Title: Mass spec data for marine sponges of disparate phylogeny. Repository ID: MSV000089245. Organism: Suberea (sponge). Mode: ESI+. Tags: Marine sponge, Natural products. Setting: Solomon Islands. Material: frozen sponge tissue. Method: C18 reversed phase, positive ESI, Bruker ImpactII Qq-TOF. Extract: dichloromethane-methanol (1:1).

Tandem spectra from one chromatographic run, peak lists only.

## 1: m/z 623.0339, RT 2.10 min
Mass	rel_int
623.033	100
540.007	81
477.989	36
475.995	31
393.971	31
558.018	29
455.988	23
413.978	18
331.954	15
415.972	14
351.960	14
289.942	12
269.936	11
541.011	10

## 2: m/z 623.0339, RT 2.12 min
Mass	rel_int
623.033	100
540.006	83
477.990	43
393.970	36
558.016	32
475.994	29
455.987	25
413.978	22
415.973	16
331.955	16
351.961	15
289.943	14
457.985	11
269.937	10

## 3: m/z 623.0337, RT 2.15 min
Mass	rel_int
623.034	100
540.006	80
477.990	39
558.018	31
393.972	29
475.994	27
455.987	25
413.978	17
331.953	13
415.972	12
351.960	12
457.983	10
289.944	10
541.009	9

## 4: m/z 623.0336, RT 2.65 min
Mass	rel_int
623.032	100
540.006	87
477.989	43
393.971	32
475.994	26
558.018	26
455.988	22
413.978	18
415.973	15
331.954	13
351.961	13
541.007	11
289.944	8
291.937	7

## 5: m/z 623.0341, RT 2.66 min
Mass	rel_int
623.033	100
540.006	83
477.990	42
558.017	36
475.993	30
393.971	29
455.988	25
413.977	20
331.954	20
415.972	18
351.961	13
289.943	11
457.983	10
541.007	10

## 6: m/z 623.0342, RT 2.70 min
Mass	rel_int
623.032	100
540.007	77
477.990	37
558.017	29
475.995	28
393.971	25
455.988	23
331.954	18
415.974	16
413.978	15
351.961	11
289.944	10
541.007	10
290.928	9

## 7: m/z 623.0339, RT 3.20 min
Mass	rel_int
623.033	100
540.006	81
477.990	39
393.970	29
558.018	28
475.995	26
455.988	22
413.977	19
331.954	18
415.973	16
351.962	12
269.937	10
289.943	10
311.947	8

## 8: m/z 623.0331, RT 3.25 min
Mass	rel_int
623.033	100
540.006	79
477.990	38
558.019	26
393.972	25
455.988	24
475.995	22
331.954	17
413.979	16
415.973	15
351.961	11
269.937	10
125.992	10
541.009	9

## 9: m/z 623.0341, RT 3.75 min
Mass	rel_int
623.032	100
540.006	80
477.990	38
558.017	32
393.972	28
475.994	26
455.988	24
413.978	22
415.973	20
331.954	13
351.961	12
289.943	10
125.993	10
541.008	9

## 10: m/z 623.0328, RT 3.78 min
Mass	rel_int
623.032	100
540.006	83
477.990	36
558.016	34
393.971	32
475.995	25
455.988	24
331.954	20
413.977	20
351.961	14
415.974	13
541.009	10
457.983	9
289.943	9

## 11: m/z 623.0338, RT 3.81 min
Mass	rel_int
623.032	100
540.006	80
477.989	44
558.016	29
475.993	29
393.971	27
331.954	20
455.987	18
415.974	18
351.959	17
413.976	16
289.943	11
541.008	10
269.937	9

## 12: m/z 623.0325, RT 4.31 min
Mass	rel_int
623.032	100
540.006	77
393.971	32
558.017	31
477.990	31
475.993	28
455.988	22
415.973	20
413.976	19
331.954	16
351.961	13
541.008	10
289.943	10
125.992	8

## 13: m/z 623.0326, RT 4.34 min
Mass	rel_int
623.032	100
540.006	80
477.989	38
558.016	35
393.971	33
475.995	29
455.987	22
413.977	22
415.974	20
331.954	16
351.960	15
289.943	13
125.992	10
353.955	10

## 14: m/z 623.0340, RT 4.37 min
Mass	rel_int
623.033	100
540.006	72
477.990	39
558.016	33
475.994	28
393.972	25
455.988	24
415.972	16
413.978	14
331.955	13
351.960	11
541.009	10
289.943	8

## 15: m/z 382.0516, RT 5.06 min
Mass	rel_int
110.072	100
382.051	36
111.074	5
98.071	5

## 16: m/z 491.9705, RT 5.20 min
Mass	rel_int
110.072	100
491.970	35
489.973	13
153.077	10
111.075	6
98.072	5
109.064	4
127.098	4

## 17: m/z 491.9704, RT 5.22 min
Mass	rel_int
110.072	100
491.970	36
489.973	15
153.077	8
111.074	6
98.071	5
127.098	4
109.064	4

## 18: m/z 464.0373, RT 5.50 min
Mass	rel_int
110.072	100
461.960	41
464.038	26
318.879	18
462.038	12
129.102	11
111.074	8
375.937	8
316.881	7
320.876	7
292.881	7
72.082	6
373.940	6
237.963	6

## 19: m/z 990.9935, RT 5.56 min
Mass	rel_int
496.001	100
498.000	47
494.003	46
497.004	16
495.007	8
98.060	8
499.003	7
157.109	5
131.129	4
294.879	3
436.953	2

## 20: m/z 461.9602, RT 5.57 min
Mass	rel_int
110.072	100
461.960	45
459.962	18
375.937	8
318.878	7
111.073	5
373.939	4
316.882	4
72.081	4
98.071	3
127.098	3

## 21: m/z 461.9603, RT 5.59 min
Mass	rel_int
110.072	100
461.959	46
459.961	20
318.880	6
111.075	5
375.937	5
316.880	4
98.072	4
373.938	3
127.097	3

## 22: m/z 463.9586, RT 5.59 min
Mass	rel_int
110.072	100
461.960	46
463.957	30
462.039	10
375.937	9
318.878	9
111.075	7
373.938	5
460.966	5
72.081	4
377.935	4
316.882	3
320.877	3

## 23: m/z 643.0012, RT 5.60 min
Mass	rel_int
304.108	100
331.118	16
305.110	13
643.000	6
125.082	4
306.105	4
140.038	4
332.121	3
195.111	3
108.058	3
233.071	3
153.113	3

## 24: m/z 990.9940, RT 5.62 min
Mass	rel_int
496.001	100
494.003	44
497.999	42
497.004	16
495.007	10
98.060	7
499.003	7
157.108	6
131.130	3
294.878	3
97.077	2

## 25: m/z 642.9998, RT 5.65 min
Mass	rel_int
304.107	100
331.118	19
305.110	12
643.003	6
302.093	5
233.071	4
306.106	4
140.038	3
125.081	3
641.003	3
220.063	3
139.098	3
122.072	2

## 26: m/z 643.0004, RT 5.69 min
Mass	rel_int
304.108	100
331.118	15
305.110	14
643.001	6
302.092	4
125.082	4

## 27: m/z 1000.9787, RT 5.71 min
Mass	rel_int
496.001	100
494.003	46
497.999	42
497.004	15
495.007	10
98.061	7
157.109	6
499.003	6
131.129	4
436.952	2
294.880	2

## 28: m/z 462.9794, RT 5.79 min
Mass	rel_int
110.072	100
462.980	39
460.981	15
111.074	6
442.953	5
318.878	4

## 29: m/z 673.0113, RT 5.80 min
Mass	rel_int
334.118	100
302.092	40
259.086	21
673.014	19
179.129	16
195.088	14
335.121	14
361.130	11
222.135	9
152.082	9
671.013	8
303.095	7
329.103	5

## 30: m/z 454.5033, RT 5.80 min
Mass	rel_int
139.098	100
254.054	15
454.503	11
256.052	10
210.994	8
130.078	7
165.113	7
140.102	7
208.996	6
364.981	5
363.973	5
334.969	3
110.071	3
184.073	3

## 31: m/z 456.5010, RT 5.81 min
Mass	rel_int
139.098	100
456.501	44
254.054	14
256.052	10
110.072	9
130.078	9
208.997	8
165.113	7
210.994	7
140.101	7
364.981	5
454.504	5
363.973	4
334.969	3

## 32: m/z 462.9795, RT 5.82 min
Mass	rel_int
110.072	100
462.980	35
460.981	15
111.074	7
442.954	5
98.072	4

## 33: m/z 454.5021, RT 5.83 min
Mass	rel_int
139.098	100
254.054	14
454.504	11
256.052	11
165.114	9
208.996	8
130.078	8
140.102	7
210.994	6
364.981	5
110.072	5
363.973	4
127.098	4
362.983	4

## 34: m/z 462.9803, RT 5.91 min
Mass	rel_int
110.071	100
462.980	44
460.982	19
111.074	6
98.071	5

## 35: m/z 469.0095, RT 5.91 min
Mass	rel_int
467.011	100
469.009	57
407.963	16
110.072	8
409.960	8
465.982	7
72.081	7
466.015	7
114.103	4
131.130	4
408.968	4

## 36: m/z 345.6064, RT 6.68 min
Mass	rel_int
210.185	100
211.188	14
98.060	13
212.199	5
72.081	4
83.086	4
69.071	4
337.093	3
182.154	3
84.081	3

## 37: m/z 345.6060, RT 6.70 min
Mass	rel_int
210.185	100
211.189	14
98.061	12
83.086	4
337.092	4
69.071	3
72.081	3
338.094	3
112.113	3
182.155	2
336.094	2

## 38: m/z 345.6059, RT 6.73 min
Mass	rel_int
210.185	100
98.061	15
211.189	13
337.094	4
69.070	4
83.086	4
72.081	3
336.096	2
84.081	2
112.112	2

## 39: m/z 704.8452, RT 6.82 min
Mass	rel_int
704.845	100
409.942	61
702.848	59
352.968	28
411.941	26
407.945	24
391.932	22
334.874	14
350.970	11
354.967	11
86.061	10
393.930	8
410.945	8
389.934	8

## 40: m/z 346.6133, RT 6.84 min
Mass	rel_int
212.201	100
213.204	14
210.185	9
155.143	9
98.061	7
95.086	5
72.082	4
338.100	4
85.102	4
84.081	3
112.112	3
71.086	3
81.071	2
155.118	2

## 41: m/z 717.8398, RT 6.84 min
Mass	rel_int
717.840	100
715.842	58
294.879	48
378.947	37
278.884	34
292.881	21
296.877	20
376.950	16
276.886	14
380.946	13
280.882	13
405.959	13
352.968	7
379.951	5

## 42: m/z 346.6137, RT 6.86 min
Mass	rel_int
212.201	100
213.204	12
155.143	10
95.086	6
210.185	5
98.060	5
85.101	4
72.081	4
112.112	3
338.101	3
71.086	3
84.081	2
81.070	2
339.099	2

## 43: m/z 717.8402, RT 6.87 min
Mass	rel_int
717.840	100
715.841	60
294.878	49
378.947	37
278.884	34
292.880	21
296.876	19
376.949	15
276.885	15
380.945	14
280.881	13
405.958	12
352.968	7
379.950	5

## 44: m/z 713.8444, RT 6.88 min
Mass	rel_int
292.880	100
294.878	95
713.844	84
376.949	74
276.885	68
278.884	66
378.947	66
403.960	24
405.959	20
240.973	15
352.968	15
350.970	14
197.967	13
296.877	12

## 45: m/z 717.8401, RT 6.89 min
Mass	rel_int
717.840	100
715.842	60
294.878	59
278.883	42
378.947	38
292.881	25
296.877	23
276.885	18
280.882	17
376.950	16
380.945	15
405.958	11
352.968	7
240.973	6

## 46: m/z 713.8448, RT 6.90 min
Mass	rel_int
292.881	100
294.879	95
713.844	83
276.886	76
378.948	73
376.950	72
278.884	69
405.959	23
403.961	22
240.973	17
197.968	15
352.969	13
296.877	13
350.971	13

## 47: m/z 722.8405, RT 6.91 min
Mass	rel_int
719.839	100
296.877	41
380.946	33
720.841	33
280.882	31
294.879	26
378.947	21
278.884	19
722.840	10
407.956	9
354.966	6
199.965	6
242.971	5
381.949	5

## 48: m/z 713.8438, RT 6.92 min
Mass	rel_int
294.879	100
292.881	99
276.886	84
713.845	82
278.884	75
376.950	72
378.948	68
403.960	21
197.968	18
405.959	18
240.973	16
350.970	14
361.922	13
352.969	13

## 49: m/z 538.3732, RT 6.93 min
Mass	rel_int
538.374	100
520.364	10
110.072	8
122.072	7
521.367	4
294.879	4

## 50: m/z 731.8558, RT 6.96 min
Mass	rel_int
731.856	100
729.858	65
294.879	27
72.081	22
392.963	21
278.884	18
366.984	17
292.881	11
390.966	10
296.877	9
394.961	8
364.986	7
276.886	7
368.982	6

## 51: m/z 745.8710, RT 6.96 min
Mass	rel_int
745.872	100
743.874	57
380.999	27
406.980	24
86.097	22
404.982	13
379.000	12
408.978	10
382.998	10
294.880	9
449.986	7
350.966	7
433.989	6
451.983	4

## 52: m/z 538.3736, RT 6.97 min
Mass	rel_int
538.375	100
520.365	12
110.072	10
122.071	6
294.879	5
521.367	5
292.881	4

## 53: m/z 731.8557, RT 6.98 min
Mass	rel_int
731.856	100
729.858	64
294.879	26
72.081	25
392.963	23
366.984	16
278.884	16
296.876	10
292.880	10
390.965	9
276.886	7
280.882	7
394.962	6
364.986	6

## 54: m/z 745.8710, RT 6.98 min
Mass	rel_int
745.871	100
743.874	67
381.000	29
406.979	27
86.097	20
294.879	12
378.999	11
382.998	10
449.985	10
404.982	9
408.976	9
278.884	7
433.989	6
350.965	6

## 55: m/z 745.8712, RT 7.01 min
Mass	rel_int
745.871	100
743.873	65
406.979	23
381.000	23
86.097	14
278.884	13
323.941	11
294.879	11
408.977	10
404.981	10
378.999	10
382.998	9
449.984	7
321.944	6

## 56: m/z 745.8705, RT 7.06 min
Mass	rel_int
745.871	100
743.873	64
406.978	28
380.999	28
86.097	21
382.997	11
378.998	11
404.981	11
294.879	11
408.977	10
449.984	9
278.884	7
350.965	6
433.990	5

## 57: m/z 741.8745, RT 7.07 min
Mass	rel_int
741.874	100
379.000	62
380.999	59
404.981	57
406.978	56
86.097	46
292.880	24
294.878	24
447.986	21
449.985	18
276.886	16
278.884	15
348.967	14
350.965	13

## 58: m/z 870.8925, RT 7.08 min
Mass	rel_int
110.071	100
870.895	23
868.896	15
111.074	5
532.001	5
127.098	5
109.063	4
448.963	3
98.072	3
137.082	3
506.022	3
422.938	2

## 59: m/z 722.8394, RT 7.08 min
Mass	rel_int
719.838	100
280.882	74
296.876	59
278.884	46
294.879	37
720.841	35
199.965	31
380.945	29
363.919	27
84.045	20
424.936	19
378.947	19
361.921	19
334.856	13

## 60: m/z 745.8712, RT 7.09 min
Mass	rel_int
745.871	100
743.873	64
380.999	27
406.979	26
86.097	21
294.879	11
378.999	11
404.981	11
408.977	11
382.998	10
278.884	9
449.985	8
323.942	8
350.965	6

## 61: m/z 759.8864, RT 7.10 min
Mass	rel_int
759.887	100
757.889	63
464.000	23
420.994	23
422.937	19
395.014	19
376.932	18
364.981	16
294.879	15
448.005	13
420.940	12
374.934	11
418.997	11
292.881	11

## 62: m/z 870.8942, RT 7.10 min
Mass	rel_int
110.071	100
870.894	22
868.896	15
127.097	5
111.075	5
109.064	4
532.001	4
448.965	3
98.071	3
506.022	3
137.083	3
422.937	3
476.984	2
530.003	2

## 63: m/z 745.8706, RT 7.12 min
Mass	rel_int
745.871	100
743.873	65
406.979	23
380.999	22
323.941	19
278.884	17
86.097	16
294.879	13
378.999	9
404.981	9
408.977	9
382.998	9
321.944	8
325.940	7

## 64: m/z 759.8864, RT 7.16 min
Mass	rel_int
759.887	100
757.889	64
420.994	26
464.001	23
422.936	19
376.932	18
364.981	17
395.015	16
294.879	14
448.006	12
420.939	11
418.997	11
374.934	11
292.880	10

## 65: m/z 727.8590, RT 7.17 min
Mass	rel_int
276.886	100
278.883	85
292.881	65
294.879	62
727.859	60
420.939	27
390.965	27
392.965	26
422.938	24
84.045	22
197.967	21
387.919	16
389.915	16
317.876	13

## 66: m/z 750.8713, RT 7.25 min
Mass	rel_int
747.870	100
325.940	38
280.882	37
748.872	37
323.941	28
278.884	24
296.877	14
424.935	12
408.977	12
746.874	12
294.879	10
750.871	9
422.938	8
406.978	8

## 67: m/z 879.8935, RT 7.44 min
Mass	rel_int
110.071	100
879.893	8
153.077	7
109.064	5
127.098	5
544.996	4
542.999	4
111.074	4
519.017	3
461.960	3
459.961	3
422.937	3
517.019	3
98.071	3

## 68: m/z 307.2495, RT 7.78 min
Mass	rel_int
110.071	100
307.249	46
111.074	4
305.232	3
98.072	3

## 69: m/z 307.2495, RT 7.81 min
Mass	rel_int
110.072	100
307.250	43
111.074	5
98.072	3

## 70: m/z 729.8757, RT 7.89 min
Mass	rel_int
729.876	100
727.878	58
381.000	37
323.942	34
278.884	26
406.944	18
86.097	14
379.002	13
321.945	12
276.886	12
325.941	11
280.881	11
382.999	10
404.945	9

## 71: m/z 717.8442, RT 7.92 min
Mass	rel_int
278.884	100
717.845	74
294.879	61
715.852	56
280.882	44
84.045	32
276.886	29
292.881	28
406.943	25
296.877	21
422.937	21
197.967	19
199.965	18
389.916	14

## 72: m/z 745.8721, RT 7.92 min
Mass	rel_int
745.873	100
743.875	66
381.000	59
406.980	25
86.097	25
379.002	24
382.998	20
294.879	20
408.977	10
404.981	9
382.003	8
292.881	8
296.877	8
433.992	7

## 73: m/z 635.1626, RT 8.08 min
Mass	rel_int
212.201	100
635.162	30
633.165	17
213.204	12
155.143	6
210.185	4
294.879	3

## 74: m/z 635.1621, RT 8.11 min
Mass	rel_int
212.201	100
635.163	35
633.165	15
213.204	13
155.143	9
210.187	4

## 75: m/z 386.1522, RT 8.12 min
Mass	rel_int
386.152	100
110.071	67
98.071	14
384.145	7
127.098	5

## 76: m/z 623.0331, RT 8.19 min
Mass	rel_int
623.033	100
540.006	81
477.990	32
558.018	31
475.995	31
393.972	24
415.972	22
455.986	21
331.953	16
413.978	14

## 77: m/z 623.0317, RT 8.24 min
Mass	rel_int
623.032	100
540.006	76
477.991	31
393.970	28
475.994	24
558.018	24
455.989	18
331.953	15
413.977	15
415.972	14
351.961	14
289.944	12
541.011	12

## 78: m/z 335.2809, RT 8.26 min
Mass	rel_int
110.072	100
335.281	81
333.168	11
111.074	5

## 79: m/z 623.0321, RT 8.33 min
Mass	rel_int
623.034	100
540.006	82
477.990	39
558.017	36
393.971	28
475.994	25
415.972	23
455.989	23
331.952	19
413.978	17
351.961	16

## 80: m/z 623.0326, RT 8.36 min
Mass	rel_int
623.033	100
540.007	73
477.990	34
475.996	29
393.972	26
558.018	23
455.988	20
415.974	20
331.954	16
413.978	14
351.959	13
541.007	12

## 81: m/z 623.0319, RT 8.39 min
Mass	rel_int
623.033	100
540.006	93
477.990	41
393.971	31
558.018	30
455.988	27
475.993	26
331.953	21
289.943	17
413.977	17
415.973	12
351.959	12
457.983	12

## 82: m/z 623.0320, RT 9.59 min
Mass	rel_int
623.032	100
540.007	91
477.990	37
558.018	33
393.970	31
475.994	30
455.989	26
351.959	17
413.977	17
331.954	15
415.973	14
621.171	13

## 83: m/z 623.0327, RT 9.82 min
Mass	rel_int
623.032	100
540.007	76
477.991	33
558.016	31
475.994	29
393.970	25
413.976	24
455.987	22
294.877	20
331.954	17
541.010	14
415.973	14

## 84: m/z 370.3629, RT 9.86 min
Mass	rel_int
370.361	100
114.103	91
310.311	83
72.081	35
109.102	22

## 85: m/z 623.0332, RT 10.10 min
Mass	rel_int
623.032	100
540.006	78
477.989	38
558.018	34
393.971	33
475.996	28
455.988	27
413.976	25
415.973	24
331.954	19
269.937	13

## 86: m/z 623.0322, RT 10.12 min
Mass	rel_int
623.032	100
540.006	80
477.989	46
393.971	44
558.017	32
475.994	28
455.988	25
415.972	20
413.977	19
331.953	17
289.943	15

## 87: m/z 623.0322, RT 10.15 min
Mass	rel_int
623.032	100
540.008	77
393.971	32
477.989	30
558.017	28
475.996	27
455.988	22
413.976	19
294.879	18
331.954	16
415.972	13

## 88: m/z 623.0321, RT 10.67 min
Mass	rel_int
623.032	100
540.007	85
477.991	46
475.994	34
393.970	32
558.017	31
455.988	27
413.976	25
351.959	18
331.953	18
457.984	14
269.937	13

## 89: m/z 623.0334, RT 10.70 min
Mass	rel_int
623.031	100
540.006	86
477.990	42
393.970	38
558.017	36
475.996	30
413.977	24
455.986	24
331.954	23
415.974	20
351.959	17

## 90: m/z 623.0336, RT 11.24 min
Mass	rel_int
623.032	100
540.006	82
477.988	36
455.987	27
558.017	27
393.970	26
475.994	22
413.978	22
331.954	17
415.972	15
541.009	13
351.960	12
269.937	11

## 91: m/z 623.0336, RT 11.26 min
Mass	rel_int
623.031	100
540.007	78
477.990	34
558.017	28
393.970	27
455.986	25
475.993	22
413.977	18
110.072	17
415.973	17
331.953	14
